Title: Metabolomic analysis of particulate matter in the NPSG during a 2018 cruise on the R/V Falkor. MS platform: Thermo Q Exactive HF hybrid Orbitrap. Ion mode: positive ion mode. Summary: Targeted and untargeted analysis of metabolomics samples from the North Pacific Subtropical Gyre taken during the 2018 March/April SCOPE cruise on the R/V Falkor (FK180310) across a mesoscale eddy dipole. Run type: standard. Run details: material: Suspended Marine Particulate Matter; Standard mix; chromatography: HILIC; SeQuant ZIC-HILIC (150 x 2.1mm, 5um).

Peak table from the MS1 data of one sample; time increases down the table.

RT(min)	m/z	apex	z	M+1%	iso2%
13.38	378.951	3.6e4	-	-	-
13.38	107.050	3.0e4	-	-	-
13.40	95.050	8.6e4	-	-	-
13.40	217.006	4.3e4	-	-	-
13.40	175.112	4.3e4	-	-	-
13.40	113.096	4.3e4	-	-	-
13.40	187.144	4.0e4	-	-	-
13.40	340.348	3.8e4	-	-	-
13.40	173.117	3.8e4	-	-	-
13.40	542.940	3.6e4	-	-	-
13.40	251.128	3.1e4	-	-	-
13.41	167.071	4.1e4	-	-	-
13.41	83.039	4.0e4	-	-	-
13.41	297.170	3.9e4	-	-	-
13.41	83.050	3.6e4	-	-	-
13.41	273.133	3.4e4	-	-	-
13.41	287.149	3.3e4	-	-	-
13.41	203.092	3.1e4	-	-	-
13.41	172.152	3.0e4	-	-	-
13.43	146.081	4.5e4	-	-	-
13.43	245.139	4.0e4	-	-	-
13.43	128.107	4.0e4	-	-	-
13.43	137.060	3.9e4	-	-	-
13.43	239.164	3.8e4	-	-	-
13.43	199.169	3.6e4	-	-	-
13.43	142.123	3.4e4	-	-	-
13.43	83.086	3.0e4	-	-	-
13.43	227.200	3.0e4	-	-	-
13.44	165.064	7.2e4	-	-	-
13.44	279.001	5.0e4	-	-	-
13.44	427.061	5.0e4	-	-	-
13.44	100.087	4.3e4	-	-	-
13.44	249.185	3.9e4	-	-	-
13.44	198.149	3.7e4	-	-	-
13.44	136.087	2.8e4	-	-	-
13.46	269.175	4.6e4	-	-	-
13.46	112.084	4.5e4	-	-	-
13.46	185.154	4.3e4	-	-	-
13.46	177.091	4.1e4	-	-	-
13.46	364.197	3.3e4	-	-	-
13.46	99.092	3.2e4	-	-	-
13.47	179.143	4.5e4	-	-	-
13.47	290.269	3.9e4	-	-	-
13.47	207.073	3.8e4	-	-	-
13.47	149.082	3.6e4	-	-	-
13.47	352.197	3.2e4	-	-	-
13.49	103.051	3.4e4	-	-	-
13.50	180.106	1.1e5	-	-	-
13.50	414.980	7.9e4	-	-	-
13.50	172.097	5.1e4	-	-	-
13.50	108.081	4.3e4	-	-	-
13.50	278.212	3.7e4	-	-	-
13.50	253.965	3.7e4	-	-	-
13.50	253.180	3.5e4	-	-	-
13.50	438.998	3.3e4	-	-	-
13.50	96.056	3.2e4	-	-	-
13.50	130.097	2.7e4	-	-	-
13.52	136.076	4.4e4	-	-	-
13.52	411.989	4.3e4	-	-	-
13.52	228.069	4.3e4	-	-	-
13.52	129.066	3.5e4	-	-	-
13.53	97.040	4.0e4	-	-	-
13.53	302.160	3.4e4	-	-	-
13.53	115.123	3.2e4	-	-	-
13.55	225.148	3.5e4	-	-	-
13.55	500.949	3.5e4	-	-	-
13.56	127.075	1.2e5	-	-	-
13.56	98.995	7.1e4	-	-	-
13.56	117.103	4.2e4	-	-	-
13.56	220.118	3.5e4	-	-	-
13.56	80.980	3.4e4	-	-	-
13.56	90.056	2.7e4	-	-	-
13.58	101.985	7.7e4	-	-	-
13.58	382.243	3.6e4	-	-	-
13.59	101.108	4.0e4	-	-	-
13.59	180.102	3.3e4	-	-	-
13.59	157.122	3.2e4	-	-	-
13.59	280.176	3.0e4	-	-	-
13.61	228.232	4.6e4	-	-	-
13.61	202.108	3.6e4	-	-	-
13.61	329.964	3.5e4	-	-	-
13.62	142.123	4.1e4	-	-	-
13.62	72.045	3.2e4	-	-	-
13.62	745.085	3.1e4	-	-	-
13.62	172.153	3.0e4	-	-	-
13.62	142.035	2.8e4	-	-	-
13.64	210.113	3.3e4	-	-	-
13.64	137.071	3.0e4	-	-	-
13.64	436.254	2.8e4	-	-	-
13.65	127.075	1.0e5	-	-	-
13.65	98.069	4.2e4	-	-	-
13.65	122.689	4.1e4	-	-	-
13.65	183.036	3.5e4	-	-	-
13.65	306.155	3.0e4	-	-	-
13.67	744.083	9.1e4	-	-	-
13.67	372.545	6.0e4	-	-	-
13.67	179.143	4.1e4	-	-	-
13.67	228.069	4.0e4	-	-	-
13.67	167.143	3.2e4	-	-	-
13.67	396.037	2.9e4	-	-	-
13.68	103.051	4.6e4	-	-	-
13.68	261.133	3.4e4	-	-	-
13.68	341.196	3.4e4	-	-	-
13.68	272.970	2.6e4	-	-	-
13.70	222.149	4.6e4	-	-	-
13.70	398.968	4.2e4	-	-	-
13.70	203.998	3.4e4	-	-	-
13.70	138.066	3.2e4	-	-	-
13.74	218.003	4.4e4	-	-	-
13.74	253.180	2.9e4	-	-	-
13.76	142.048	4.8e4	-	-	-
13.79	106.038	3.8e4	-	-	-
13.79	212.212	3.5e4	-	-	-
13.81	165.064	6.1e4	-	-	-
13.81	122.969	5.7e4	-	-	-
13.81	348.967	4.9e4	-	-	-
13.81	229.107	4.0e4	-	-	-
13.81	246.134	3.4e4	-	-	-
13.81	73.065	3.2e4	-	-	-
13.81	99.092	2.8e4	-	-	-
13.81	232.191	2.7e4	-	-	-
13.82	242.977	5.8e4	-	-	-
13.82	122.689	3.8e4	-	-	-
13.82	243.016	3.8e4	-	-	-
13.82	123.394	3.5e4	-	-	-
13.82	203.092	3.3e4	-	-	-
13.84	95.049	9.2e4	-	-	-
13.84	143.070	4.5e4	-	-	-
13.84	173.117	3.6e4	-	-	-
13.84	249.185	3.0e4	-	-	-
13.84	352.197	2.9e4	-	-	-
13.85	153.127	4.5e4	-	-	-
13.85	246.021	3.4e4	-	-	-
13.85	315.180	3.2e4	-	-	-
13.85	83.050	3.0e4	-	-	-
13.85	187.144	2.7e4	-	-	-
13.85	251.164	2.6e4	-	-	-
13.87	221.008	7.3e4	-	-	-
13.87	284.004	5.2e4	-	-	-
13.87	140.082	5.1e4	-	-	-
13.87	290.196	3.7e4	-	-	-
13.87	142.086	3.4e4	-	-	-
13.88	173.081	4.9e4	-	-	-
13.88	350.181	3.4e4	-	-	-
13.88	243.207	3.3e4	-	-	-
13.88	90.055	3.3e4	-	-	-
13.88	251.128	3.2e4	-	-	-
13.90	123.117	1.1e5	-	-	-
13.90	222.170	3.6e4	-	-	-
13.91	245.008	9.9e4	-	-	-
13.91	284.988	7.3e4	-	-	-
13.91	266.160	3.9e4	-	-	-
13.91	228.123	3.8e4	-	-	-
13.91	151.123	3.8e4	-	-	-
13.91	203.981	3.4e4	-	-	-
13.91	108.081	3.2e4	-	-	-
13.91	366.212	2.9e4	-	-	-
13.91	316.176	2.7e4	-	-	-
13.93	328.978	5.1e4	-	-	-
13.93	143.082	5.0e4	-	-	-
13.93	131.082	4.8e4	-	-	-
13.93	204.995	4.6e4	-	-	-
13.93	290.269	4.1e4	-	-	-
13.93	239.164	3.9e4	-	-	-
13.93	180.102	3.3e4	-	-	-
13.93	245.138	3.2e4	-	-	-
13.93	105.066	3.1e4	-	-	-
13.93	142.123	2.8e4	-	-	-
13.94	167.071	4.6e4	-	-	-
13.94	173.117	3.8e4	-	-	-
13.94	115.123	3.8e4	-	-	-
13.94	80.980	3.4e4	-	-	-
13.94	99.092	3.3e4	-	-	-
13.94	172.153	3.3e4	-	-	-
13.97	95.049	8.7e4	-	-	-
13.97	135.102	4.1e4	-	-	-
13.97	398.968	3.6e4	-	-	-
13.97	149.133	3.5e4	-	-	-
13.97	142.035	3.3e4	-	-	-
13.99	346.055	1.2e5	-	-	-
13.99	93.041	3.1e4	-	-	-
13.99	187.144	2.9e4	-	-	-
14.00	129.066	4.1e4	-	-	-
14.00	772.108	3.9e4	-	-	-
14.00	103.051	3.9e4	-	-	-
14.00	218.975	3.6e4	-	-	-
14.00	153.074	2.8e4	-	-	-
14.00	292.139	2.7e4	-	-	-
14.02	306.155	3.5e4	-	-	-
14.02	227.270	3.2e4	-	-	-
14.02	231.123	2.8e4	-	-	-
14.03	83.050	2.8e4	-	-	-
14.05	127.112	4.5e4	-	-	-
14.05	178.123	3.9e4	-	-	-
14.05	177.091	3.4e4	-	-	-
14.05	167.143	3.1e4	-	-	-
14.06	85.077	6.6e4	-	-	-
14.06	202.180	4.0e4	-	-	-
14.06	207.138	3.3e4	-	-	-
14.09	346.222	4.2e4	-	-	-
